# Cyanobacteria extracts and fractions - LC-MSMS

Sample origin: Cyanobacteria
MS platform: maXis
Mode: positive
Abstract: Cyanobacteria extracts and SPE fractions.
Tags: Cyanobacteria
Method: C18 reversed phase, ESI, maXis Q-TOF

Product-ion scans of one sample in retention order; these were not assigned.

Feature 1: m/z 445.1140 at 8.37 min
359.0188(100)
149.0222(84)
167.0344(56)
225.0270(55)
341.0078(44)
73.0156(34)
147.0428(29)
324.9743(26)
342.9875(26)
360.0185(25)
361.0163(21)
342.0107(21)
207.0143(17)
226.0276(14)

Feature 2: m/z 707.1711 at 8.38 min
707.1707(100)
357.0590(4)
355.0608(2)
356.0613(2)
223.0466(2)
361.0182(2)
299.0507(2)
301.0479(1)
284.9980(1)
225.0409(1)
359.0173(1)
358.0593(1)
300.0498(1)
360.0206(1)

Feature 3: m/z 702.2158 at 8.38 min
355.0605(100)
299.0509(37)
223.0467(37)
356.0607(31)
359.0186(31)
284.9970(28)
371.0931(21)
429.0818(21)
225.0268(19)
357.0580(17)
281.0388(15)
341.0087(15)
360.0234(13)
300.0494(11)

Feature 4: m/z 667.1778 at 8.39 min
359.0201(100)
360.0194(29)
355.0622(26)
239.0779(25)
341.0067(24)
225.0256(23)
284.9967(22)
149.0216(20)
167.0347(17)
429.0811(17)
361.0172(17)
299.0488(15)
284.8020(13)
356.0627(12)

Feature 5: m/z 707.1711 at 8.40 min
707.1705(100)
184.8717(2)
357.0547(2)
356.0618(2)
286.9983(2)
355.0599(1)
358.0610(1)
299.0520(1)
284.7998(1)
346.7853(1)
373.0880(1)
226.0272(1)
200.9353(1)
359.0165(1)

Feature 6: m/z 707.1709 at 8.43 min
707.1707(100)
184.8685(3)
200.9345(3)
223.0473(2)
357.0605(2)
361.0148(1)
284.8010(1)
299.0503(1)
355.0578(1)
300.0522(1)
182.8730(1)
362.0217(1)
224.0463(1)
342.0038(1)

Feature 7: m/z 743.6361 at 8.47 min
743.6315(100)
380.3083(33)
439.3810(15)
184.8714(12)
381.3054(12)
284.7948(9)
446.7077(7)
285.7985(6)
437.1831(6)
741.6104(6)
342.7656(6)
346.7787(5)
352.8026(4)
200.9347(4)

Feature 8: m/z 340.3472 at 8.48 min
256.2493(100)
298.2985(87)
340.3477(43)
299.3002(17)
257.2523(16)
102.0649(5)
88.0452(4)
238.2372(4)

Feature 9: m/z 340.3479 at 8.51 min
256.2497(100)
298.2986(77)
340.3479(47)
257.2532(19)
299.3015(14)
238.2387(6)
102.0641(4)
88.0455(4)

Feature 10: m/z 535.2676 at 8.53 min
535.2661(100)
282.2673(41)
184.8690(26)
284.8035(21)
262.2401(14)
435.2459(13)
507.2746(13)
264.2515(9)
285.8003(8)
533.4897(7)
532.4804(7)
447.2104(6)
533.2533(6)
533.4024(6)

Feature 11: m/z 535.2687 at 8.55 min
535.2689(100)
282.2654(42)
262.2344(13)
184.8675(13)
299.2968(11)
284.7995(11)
264.2563(11)
507.2714(8)
435.2443(7)
198.1681(6)
532.4827(5)
280.2449(5)
242.8336(4)
283.2675(4)

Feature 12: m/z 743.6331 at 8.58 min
743.6321(100)
380.3087(34)
381.3105(18)
116.0463(15)
284.8036(13)
226.9325(11)
741.6080(10)
346.7746(8)
317.6606(7)
285.8016(7)
439.3812(6)
158.9380(6)
324.7930(6)
444.7109(6)

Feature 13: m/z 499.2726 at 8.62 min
499.2711(100)
184.8676(10)
158.9406(5)
284.7990(5)
226.9324(5)
252.8608(4)
302.8151(3)
90.9482(3)
162.8822(3)
138.1108(2)

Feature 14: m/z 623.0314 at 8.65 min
623.0317(100)
540.0034(93)
477.9854(41)
558.0152(29)
475.9894(20)
455.9831(19)
393.9633(18)
413.9704(13)
415.9665(13)
331.9428(13)
541.0065(11)
351.9514(10)
457.9799(6)
289.9295(5)

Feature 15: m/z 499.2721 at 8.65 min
499.2704(100)
184.8695(28)
284.8026(18)
252.8631(14)
162.8843(10)
346.7777(9)
497.2740(7)
160.9917(7)
158.9457(6)
190.8889(6)
226.9354(6)
320.8520(5)

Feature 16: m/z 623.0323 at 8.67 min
623.0308(100)
540.0033(86)
477.9843(37)
558.0160(28)
393.9627(22)
475.9902(18)
455.9830(18)
413.9703(14)
415.9662(11)
541.0076(11)
289.9305(8)
331.9437(8)
351.9502(7)
333.9382(4)

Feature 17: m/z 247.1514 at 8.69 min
124.0617(100)
148.0639(31)
165.0901(12)
107.0319(9)
125.0648(8)
149.0578(5)

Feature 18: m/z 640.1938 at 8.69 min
284.8019(100)
184.8703(62)
518.4894(52)
162.8851(40)
200.9353(36)
446.7167(23)
285.8004(22)
107.9398(21)
519.5038(21)
499.2702(20)
335.1815(18)
352.7916(16)
90.9465(15)
500.4623(15)

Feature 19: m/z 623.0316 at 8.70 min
623.0318(100)
540.0040(84)
477.9854(37)
558.0160(26)
393.9625(22)
475.9898(18)
455.9844(15)
413.9709(12)
415.9672(12)
541.0067(11)
331.9443(9)
351.9504(8)
289.9292(6)
457.9784(5)

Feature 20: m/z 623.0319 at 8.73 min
623.0308(100)
540.0026(84)
477.9856(32)
558.0143(28)
393.9613(20)
475.9870(18)
455.9826(15)
413.9705(13)
415.9655(13)
541.0067(10)
331.9435(10)
351.9506(7)
289.9300(5)
457.9764(5)

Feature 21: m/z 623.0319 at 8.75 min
623.0318(100)
540.0040(93)
477.9849(36)
558.0147(32)
475.9883(23)
393.9637(21)
455.9814(19)
413.9702(15)
331.9449(12)
541.0059(12)
415.9655(12)
457.9771(7)
351.9518(7)
289.9310(6)

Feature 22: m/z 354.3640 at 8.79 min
312.3151(100)
354.3639(60)
313.3185(20)
270.2650(5)
314.3201(3)

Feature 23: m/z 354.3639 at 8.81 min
312.3150(100)
354.3640(58)
313.3179(21)

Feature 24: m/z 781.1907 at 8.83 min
781.1920(100)
357.0590(5)
355.0599(4)
356.0621(3)
299.0526(3)
373.0905(2)
371.0923(2)
223.0477(2)
284.9965(2)
361.0208(1)
359.0190(1)
358.0595(1)
300.0489(1)
301.0451(1)

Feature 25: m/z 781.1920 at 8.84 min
781.1911(100)
357.0587(5)
355.0603(4)
356.0606(4)
299.0505(4)
373.0918(2)
223.0476(2)
359.0181(2)
300.0514(2)
361.0178(1)
301.0487(1)
431.0815(1)
372.0923(1)
360.0215(1)

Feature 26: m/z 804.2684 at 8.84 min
541.1185(100)
467.0972(72)
359.0471(67)
468.0985(40)
542.1190(40)
543.1169(39)
355.0601(27)
469.0961(20)
360.0485(20)
285.0281(16)
361.0437(15)
299.0494(14)
356.0587(14)
544.1186(14)

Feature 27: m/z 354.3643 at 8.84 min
312.3152(100)
354.3612(50)
313.3173(25)
310.3328(4)
266.2697(3)
130.0978(3)

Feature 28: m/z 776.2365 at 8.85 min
355.0607(100)
299.0498(42)
356.0612(38)
371.0927(37)
359.0196(35)
223.0466(31)
429.0828(24)
357.0591(20)
284.9971(19)
281.0381(15)
372.0934(14)
300.0508(12)
341.0067(12)
360.0196(11)

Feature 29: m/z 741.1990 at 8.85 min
299.0496(100)
359.0196(55)
281.0381(40)
300.0505(30)
149.0223(29)
239.0791(29)
415.0302(27)
167.0344(25)
225.0269(23)
355.0604(22)
341.0082(21)
360.0199(19)
344.9674(15)
221.0677(15)

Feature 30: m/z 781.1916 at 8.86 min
781.1912(100)
357.0591(7)
355.0607(6)
356.0616(5)
299.0508(4)
223.0470(3)
361.0179(3)
359.0191(3)
301.0475(2)
284.9973(2)
300.0507(2)
360.0197(2)
373.0904(2)
371.0926(2)

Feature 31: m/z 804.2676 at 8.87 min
541.1181(100)
467.0978(69)
359.0478(59)
542.1182(44)
468.0968(28)
543.1175(28)
469.0958(21)
355.0597(19)
360.0479(17)
285.0238(16)
299.0490(12)
371.0924(9)
544.1171(9)
615.1384(7)

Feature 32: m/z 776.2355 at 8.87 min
355.0606(100)
299.0500(41)
359.0194(37)
356.0611(36)
371.0928(30)
223.0473(30)
429.0815(21)
284.9973(20)
357.0589(19)
281.0378(15)
341.0082(14)
300.0510(13)
360.0203(11)
372.0923(10)

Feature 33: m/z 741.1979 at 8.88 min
299.0494(100)
359.0192(59)
281.0375(39)
167.0345(29)
149.0218(29)
415.0295(25)
239.0791(25)
300.0511(25)
225.0260(21)
341.0074(19)
355.0605(18)
360.0202(17)
344.9662(15)
147.0427(12)

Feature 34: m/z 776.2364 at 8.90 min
355.0614(100)
359.0198(44)
356.0625(35)
299.0475(33)
223.0490(29)
429.0807(26)
371.0929(25)
357.0593(24)
281.0409(20)
284.9989(18)
360.0233(14)
430.0836(14)
266.9818(14)
297.0685(13)

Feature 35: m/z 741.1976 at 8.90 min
299.0493(100)
359.0188(50)
239.0793(38)
380.3107(30)
167.0357(30)
149.0226(29)
281.0393(27)
300.0493(27)
225.0269(23)
355.0555(22)
360.0210(21)
416.0311(21)
415.0314(20)
221.0665(19)

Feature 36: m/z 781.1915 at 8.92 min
781.1898(100)
357.0614(4)
355.0613(3)
301.0471(3)
223.0468(2)
284.9964(2)
359.0229(2)
284.8020(2)
299.0520(2)
361.0169(2)
410.7547(2)
224.0470(2)
356.0619(2)
184.8681(2)

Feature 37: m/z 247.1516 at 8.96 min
124.0615(100)
148.0637(24)
165.0900(12)
125.0644(10)
135.9500(8)
107.0331(6)
137.9501(5)

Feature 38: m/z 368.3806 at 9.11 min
326.3313(100)
284.2823(91)
368.3800(61)
327.3334(21)
285.2871(21)
184.8693(15)
88.0492(6)
328.3314(5)
102.0632(4)
266.2721(4)

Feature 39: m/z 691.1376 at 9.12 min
691.1390(100)
357.0609(4)
223.0477(4)
190.8826(4)
299.0474(3)
301.0491(3)
355.0603(3)
284.8008(3)
300.0544(3)
224.0487(2)
227.0245(2)
283.0347(2)
356.0607(1)
358.0571(1)

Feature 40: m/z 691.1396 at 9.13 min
691.1381(100)
190.8816(7)
300.0514(4)
299.0527(4)
225.0278(3)
357.0594(3)
158.9433(3)
284.8040(3)
356.0653(2)
355.0613(2)
223.0467(2)
184.8680(2)
285.7991(2)
207.0142(1)

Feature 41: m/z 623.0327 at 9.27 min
623.0314(100)
540.0039(86)
477.9848(31)
558.0134(27)
393.9643(19)
475.9897(17)
455.9839(16)
413.9721(11)
541.0063(10)
331.9424(10)
351.9510(6)
289.9307(6)
457.9778(5)
415.9621(5)

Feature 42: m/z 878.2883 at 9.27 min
541.1185(100)
542.1225(40)
467.0941(32)
543.1165(31)
359.0472(27)
433.0721(25)
468.0966(17)
355.0616(12)
616.1415(12)
469.1002(11)
360.0512(11)
544.1212(11)
615.1412(10)
285.0243(9)

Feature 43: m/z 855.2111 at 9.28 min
855.2114(100)
355.0610(18)
357.0584(14)
356.0619(12)
299.0501(6)
371.0909(6)
373.0902(5)
359.0200(5)
223.0466(5)
284.9982(4)
361.0149(4)
430.0830(4)
372.0945(4)
360.0213(4)

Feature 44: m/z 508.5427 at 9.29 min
508.5418(100)
256.2500(12)
257.2524(3)
339.1853(3)
184.8712(3)
273.1300(2)
175.0170(2)
284.8008(2)
216.9058(1)
146.9787(1)
266.2691(1)
505.4950(1)

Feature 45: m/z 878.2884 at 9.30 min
541.1186(100)
542.1201(53)
467.0967(38)
359.0477(34)
543.1167(33)
433.0693(28)
355.0613(16)
468.0976(15)
469.0978(13)
544.1163(13)
615.1396(12)
434.0711(10)
299.0521(9)
616.1417(8)

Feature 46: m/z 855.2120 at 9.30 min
855.2115(100)
355.0611(22)
356.0614(15)
357.0594(14)
299.0501(8)
371.0927(7)
359.0189(6)
372.0943(6)
223.0469(6)
373.0906(6)
431.0812(5)
358.0593(5)
284.9970(4)
360.0184(4)

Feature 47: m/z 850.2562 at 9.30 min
355.0607(100)
371.0924(39)
356.0607(36)
299.0501(33)
359.0196(31)
429.0825(27)
223.0471(23)
357.0592(18)
284.9969(15)
372.0931(14)
445.1143(12)
281.0385(12)
360.0193(10)
341.0080(10)

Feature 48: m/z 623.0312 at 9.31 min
623.0322(100)
540.0032(87)
477.9858(33)
558.0146(27)
475.9893(22)
393.9633(14)
331.9423(13)
455.9817(12)
413.9719(11)
415.9663(10)
351.9467(7)
541.0020(7)
289.9297(6)
457.9755(6)

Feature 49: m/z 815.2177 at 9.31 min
355.0608(100)
299.0510(54)
239.0791(35)
356.0615(30)
359.0190(22)
284.9969(19)
149.0219(18)
281.0381(18)
357.0593(17)
167.0339(17)
300.0504(15)
221.0674(15)
415.0290(14)
225.0265(12)

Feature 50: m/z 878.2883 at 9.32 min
541.1185(100)
542.1194(49)
467.0979(37)
543.1179(30)
433.0702(30)
359.0484(26)
468.0975(14)
355.0613(12)
544.1183(11)
469.0935(11)
615.1375(10)
434.0716(9)
360.0472(9)
616.1389(6)

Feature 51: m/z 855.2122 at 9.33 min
855.2115(100)
355.0614(21)
357.0591(15)
356.0614(15)
299.0500(8)
359.0193(7)
371.0918(6)
223.0476(6)
300.0511(6)
373.0908(5)
361.0180(5)
284.9973(5)
360.0191(5)
358.0594(5)

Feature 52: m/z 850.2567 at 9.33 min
355.0609(100)
356.0616(35)
371.0925(35)
299.0500(34)
359.0201(31)
429.0821(21)
223.0470(19)
357.0582(19)
284.9964(18)
372.0946(11)
341.0082(11)
360.0198(11)
445.1139(10)
297.0701(10)

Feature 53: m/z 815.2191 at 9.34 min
355.0605(100)
299.0493(51)
356.0605(40)
239.0790(34)
415.0293(21)
359.0205(20)
225.0268(18)
281.0380(18)
284.9952(17)
221.0674(17)
357.0608(13)
149.0225(13)
341.0067(13)
300.0531(10)

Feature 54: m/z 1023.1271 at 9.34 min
855.2105(100)
856.2130(95)
857.2112(72)
858.2103(36)
859.2148(15)

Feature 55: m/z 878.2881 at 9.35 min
541.1182(100)
543.1194(53)
542.1216(46)
467.0952(37)
433.0716(32)
359.0494(29)
355.0599(21)
469.0949(16)
434.0672(14)
615.1436(13)
617.1387(13)
360.0495(11)
544.1183(11)
371.0907(11)

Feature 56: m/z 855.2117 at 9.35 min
855.2115(100)
355.0589(17)
357.0573(16)
356.0614(10)
299.0508(6)
372.0939(6)
371.0936(5)
223.0465(5)
284.9932(5)
226.9338(4)
359.0171(4)
216.9034(4)
431.0809(3)
360.0173(3)

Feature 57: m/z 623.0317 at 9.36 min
623.0323(100)
540.0036(71)
477.9854(25)
558.0153(24)
475.9897(15)
393.9631(14)
455.9820(12)
541.0069(10)
415.9664(9)
331.9441(8)
413.9695(6)
351.9524(5)

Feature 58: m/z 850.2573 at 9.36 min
355.0616(100)
371.0936(31)
356.0631(30)
429.0836(26)
299.0488(25)
357.0586(22)
359.0165(18)
223.0476(16)
284.9950(15)
167.0359(12)
300.0505(10)
361.0195(10)
341.0045(9)
297.0712(8)

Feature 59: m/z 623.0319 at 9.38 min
623.0310(100)
540.0044(73)
477.9842(28)
558.0157(23)
475.9918(17)
455.9831(17)
393.9616(17)
415.9676(11)
413.9691(10)
351.9509(10)
541.0099(10)
331.9432(9)
289.9320(6)
395.9593(4)

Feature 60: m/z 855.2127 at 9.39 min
855.2114(100)
355.0616(24)
356.0604(12)
299.0501(10)
357.0599(9)
359.0220(9)
372.0961(6)
371.0883(5)
373.0880(5)
361.0129(5)
360.0201(5)
301.0501(4)
358.0541(4)
429.0861(4)
